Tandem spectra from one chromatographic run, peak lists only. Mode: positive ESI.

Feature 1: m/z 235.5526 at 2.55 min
#1 (163.039, 1000)
#2 (135.045, 398)
#3 (145.029, 229)
#4 (117.034, 192)
#5 (143.002, 124)
#6 (161.012, 123)
#7 (89.040, 103)
#8 (231.020, 102)
#9 (124.992, 101)
#10 (164.042, 93)
#11 (179.023, 80)
#12 (203.022, 71)
#13 (189.008, 70)
#14 (213.008, 69)
#15 (152.987, 53)
#16 (185.010, 51)
#17 (169.018, 50)
#18 (187.029, 48)

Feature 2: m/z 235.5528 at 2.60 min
#1 (163.040, 1000)
#2 (135.046, 671)
#3 (145.027, 356)
#4 (161.013, 335)
#5 (117.035, 302)
#6 (89.040, 234)
#7 (231.018, 211)
#8 (164.042, 197)
#9 (213.010, 130)
#10 (143.003, 125)
#11 (203.022, 111)
#12 (189.007, 95)
#13 (179.023, 89)
#14 (170.998, 76)
#15 (177.043, 74)
#16 (151.007, 71)
#17 (124.989, 71)
#18 (185.014, 65)

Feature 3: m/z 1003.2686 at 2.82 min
#1 (331.082, 1000)
#2 (493.135, 739)
#3 (494.138, 189)
#4 (332.085, 163)
#5 (495.142, 45)
#6 (533.127, 38)
#7 (317.069, 31)
#8 (333.083, 27)
#9 (493.040, 18)
#10 (534.124, 13)

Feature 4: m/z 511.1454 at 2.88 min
#1 (181.050, 1000)
#2 (223.060, 328)
#3 (331.080, 169)
#4 (349.091, 135)
#5 (139.039, 131)
#6 (182.054, 85)
#7 (224.063, 56)
#8 (195.029, 51)
#9 (350.096, 42)
#10 (332.085, 32)
#11 (195.066, 31)
#12 (177.019, 28)
#13 (353.063, 28)
#14 (167.040, 22)
#15 (247.061, 18)
#16 (409.045, 17)
#17 (405.057, 16)

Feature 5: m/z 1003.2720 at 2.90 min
#1 (331.081, 1000)
#2 (493.135, 797)
#3 (494.138, 221)
#4 (332.086, 180)
#5 (495.139, 50)
#6 (333.088, 33)
#7 (493.038, 11)

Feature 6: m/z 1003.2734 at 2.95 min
#1 (331.082, 1000)
#2 (493.134, 782)
#3 (332.085, 196)
#4 (494.138, 191)
#5 (495.138, 49)
#6 (333.087, 28)

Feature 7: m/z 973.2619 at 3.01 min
#1 (331.082, 1000)
#2 (493.134, 408)
#3 (463.123, 256)
#4 (332.085, 172)
#5 (494.137, 101)
#6 (464.129, 44)
#7 (333.084, 25)
#8 (495.132, 19)
#9 (811.175, 12)

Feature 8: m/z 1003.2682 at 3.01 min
#1 (331.081, 1000)
#2 (493.136, 815)
#3 (332.086, 197)
#4 (494.136, 121)
#5 (463.125, 106)
#6 (493.080, 45)
#7 (495.143, 39)
#8 (839.200, 33)
#9 (331.016, 30)
#10 (333.085, 27)
#11 (464.130, 25)

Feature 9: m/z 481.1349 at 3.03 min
#1 (181.049, 1000)
#2 (317.066, 679)
#3 (223.061, 188)
#4 (139.039, 159)
#5 (318.068, 150)
#6 (182.054, 122)
#7 (349.091, 121)
#8 (195.029, 107)
#9 (331.078, 86)
#10 (350.092, 37)
#11 (302.041, 37)
#12 (167.034, 30)
#13 (319.069, 29)
#14 (353.063, 28)
#15 (177.019, 24)
#16 (153.054, 21)
#17 (332.082, 19)
#18 (352.047, 19)

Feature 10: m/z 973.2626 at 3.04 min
#1 (331.081, 1000)
#2 (463.122, 377)
#3 (493.136, 368)
#4 (332.084, 203)
#5 (494.136, 76)
#6 (464.130, 56)
#7 (331.016, 44)
#8 (495.145, 28)
#9 (811.160, 27)
#10 (463.072, 25)
#11 (515.125, 23)

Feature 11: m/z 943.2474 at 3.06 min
#1 (331.081, 1000)
#2 (463.123, 727)
#3 (332.083, 175)
#4 (464.125, 151)
#5 (465.133, 32)
#6 (333.086, 31)
#7 (303.048, 14)
#8 (779.127, 11)
#9 (332.019, 10)

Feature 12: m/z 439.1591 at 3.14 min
#1 (439.158, 1000)
#2 (437.235, 208)
#3 (304.048, 133)
#4 (303.047, 72)
#5 (221.186, 48)

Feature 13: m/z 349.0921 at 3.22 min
#1 (181.049, 1000)
#2 (139.040, 421)
#3 (167.033, 134)
#4 (223.059, 124)
#5 (182.054, 103)
#6 (171.064, 90)
#7 (153.055, 74)
#8 (177.019, 65)
#9 (195.028, 60)
#10 (123.121, 38)
#11 (135.042, 34)
#12 (331.079, 34)
#13 (185.038, 34)
#14 (110.040, 32)
#15 (247.052, 31)

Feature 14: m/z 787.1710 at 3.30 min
#1 (625.119, 1000)
#2 (626.123, 369)
#3 (627.124, 102)
#4 (579.111, 99)
#5 (405.060, 89)
#6 (415.042, 58)
#7 (787.163, 53)
#8 (433.053, 49)
#9 (580.117, 41)
#10 (626.047, 36)
#11 (387.049, 35)
#12 (628.144, 29)
#13 (359.060, 28)
#14 (607.101, 28)
#15 (165.017, 26)

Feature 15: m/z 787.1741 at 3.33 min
#1 (625.122, 1000)
#2 (626.123, 356)
#3 (579.115, 182)
#4 (627.127, 73)
#5 (415.048, 53)
#6 (359.053, 51)
#7 (451.055, 51)
#8 (625.027, 49)
#9 (580.123, 44)
#10 (433.048, 40)
#11 (405.063, 35)
#12 (387.049, 34)

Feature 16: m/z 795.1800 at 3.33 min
#1 (663.138, 1000)
#2 (664.138, 430)
#3 (795.174, 224)
#4 (631.114, 159)
#5 (633.123, 121)
#6 (779.146, 85)
#7 (317.069, 73)
#8 (665.135, 72)
#9 (632.112, 69)
#10 (729.928, 66)
#11 (645.121, 54)
#12 (331.080, 53)
#13 (780.135, 52)
#14 (647.088, 51)
#15 (634.122, 47)
#16 (635.109, 47)

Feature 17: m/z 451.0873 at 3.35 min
#1 (319.045, 1000)
#2 (317.065, 230)
#3 (320.048, 151)
#4 (287.058, 36)
#5 (153.019, 33)
#6 (73.031, 31)
#7 (321.050, 27)
#8 (301.034, 21)
#9 (181.051, 20)
#10 (289.071, 19)
#11 (318.071, 16)
#12 (169.161, 16)
#13 (318.969, 15)
#14 (302.042, 14)
#15 (163.038, 13)

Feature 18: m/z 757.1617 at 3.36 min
#1 (625.119, 1000)
#2 (626.123, 250)
#3 (579.111, 233)
#4 (627.124, 121)
#5 (405.055, 100)
#6 (303.046, 83)
#7 (269.037, 63)
#8 (433.054, 48)
#9 (387.049, 48)
#10 (757.162, 44)

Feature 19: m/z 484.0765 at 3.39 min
#1 (395.028, 1000)
#2 (303.050, 981)
#3 (377.018, 690)
#4 (185.042, 222)
#5 (324.026, 217)
#6 (325.033, 188)
#7 (304.053, 176)
#8 (396.032, 148)
#9 (359.007, 112)
#10 (378.023, 110)
#11 (419.028, 77)
#12 (340.998, 60)
#13 (403.050, 53)
#14 (97.030, 40)
#15 (397.032, 39)
#16 (186.048, 31)
#17 (270.040, 29)
#18 (305.055, 29)

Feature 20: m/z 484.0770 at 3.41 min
#1 (395.029, 1000)
#2 (303.050, 948)
#3 (377.019, 639)
#4 (324.023, 347)
#5 (325.031, 255)
#6 (185.043, 233)
#7 (378.022, 181)
#8 (304.053, 179)
#9 (396.032, 160)
#10 (359.008, 134)
#11 (340.999, 76)
#12 (419.029, 75)
#13 (85.031, 49)
#14 (397.035, 45)
#15 (319.050, 35)
#16 (403.050, 35)
#17 (97.027, 34)
#18 (326.037, 32)

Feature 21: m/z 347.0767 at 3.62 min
#1 (347.076, 1000)
#2 (331.045, 418)
#3 (287.054, 409)
#4 (286.049, 324)
#5 (332.055, 215)
#6 (153.019, 170)
#7 (181.050, 154)
#8 (153.058, 147)
#9 (258.052, 146)
#10 (315.049, 113)
#11 (303.049, 108)
#12 (139.040, 99)
#13 (316.054, 91)
#14 (269.044, 90)
#15 (259.058, 81)
#16 (285.038, 80)
#17 (314.042, 80)
#18 (284.030, 62)

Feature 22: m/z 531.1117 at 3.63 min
#1 (531.110, 1000)
#2 (368.051, 458)
#3 (369.058, 358)
#4 (347.076, 303)
#5 (185.043, 282)
#6 (439.054, 255)
#7 (421.044, 159)
#8 (370.061, 63)
#9 (348.081, 60)
#10 (440.059, 60)
#11 (422.049, 36)
#12 (387.075, 32)
#13 (186.047, 22)
#14 (97.031, 22)
#15 (403.034, 21)
#16 (423.039, 21)
#17 (287.056, 19)
#18 (85.029, 19)

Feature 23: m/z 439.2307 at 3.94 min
#1 (439.231, 1000)
#2 (369.190, 140)
#3 (277.004, 49)

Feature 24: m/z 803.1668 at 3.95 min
#1 (295.024, 1000)
#2 (449.050, 253)
#3 (153.021, 250)
#4 (296.027, 153)
#5 (269.048, 114)
#6 (467.065, 68)
#7 (641.109, 64)
#8 (450.051, 58)
#9 (403.042, 58)
#10 (642.116, 47)
#11 (622.025, 40)

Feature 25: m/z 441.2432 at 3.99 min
#1 (441.247, 1000)
#2 (156.012, 258)
#3 (439.232, 233)
#4 (385.049, 217)
#5 (203.053, 136)
#6 (108.045, 117)
#7 (418.988, 76)
#8 (403.056, 52)
#9 (92.052, 52)

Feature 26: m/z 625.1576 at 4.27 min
#1 (622.029, 1000)
#2 (623.032, 230)
#3 (540.006, 128)
#4 (477.990, 50)
#5 (558.018, 46)
#6 (475.995, 33)
#7 (393.970, 29)
#8 (455.987, 23)
#9 (413.977, 19)
#10 (541.008, 17)
#11 (147.045, 15)
#12 (415.971, 15)
#13 (331.952, 15)
#14 (351.960, 12)

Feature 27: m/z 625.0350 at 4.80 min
#1 (622.029, 1000)
#2 (623.032, 190)
#3 (540.006, 102)
#4 (477.990, 40)
#5 (558.017, 34)
#6 (475.994, 21)
#7 (393.971, 18)
#8 (455.987, 16)
#9 (541.010, 15)
#10 (415.974, 14)
#11 (413.977, 11)

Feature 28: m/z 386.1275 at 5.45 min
#1 (229.108, 1000)
#2 (386.129, 589)
#3 (230.115, 501)
#4 (231.123, 427)
#5 (108.044, 105)
#6 (215.094, 104)
#7 (156.012, 90)
#8 (125.058, 84)
#9 (320.148, 72)
#10 (293.072, 66)
#11 (232.126, 65)
#12 (305.127, 57)
#13 (202.100, 52)
#14 (92.050, 50)
#15 (245.103, 45)
#16 (153.077, 43)
#17 (133.078, 29)

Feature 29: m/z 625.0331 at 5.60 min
#1 (622.029, 1000)
#2 (623.032, 189)
#3 (540.006, 103)
#4 (477.989, 37)
#5 (558.017, 35)
#6 (475.994, 22)
#7 (393.970, 18)
#8 (455.986, 17)
#9 (415.972, 15)
#10 (541.009, 14)
#11 (413.976, 13)

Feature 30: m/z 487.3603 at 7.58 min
#1 (487.361, 1000)
#2 (487.309, 101)

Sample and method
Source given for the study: food metagenome
Mass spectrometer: maXis
Preparation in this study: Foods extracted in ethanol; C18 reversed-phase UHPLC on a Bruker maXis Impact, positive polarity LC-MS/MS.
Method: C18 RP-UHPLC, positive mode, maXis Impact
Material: food
Extract: ethanol
Dose: 25x dilution
Project: FOOD Project - Plate 1
Tags: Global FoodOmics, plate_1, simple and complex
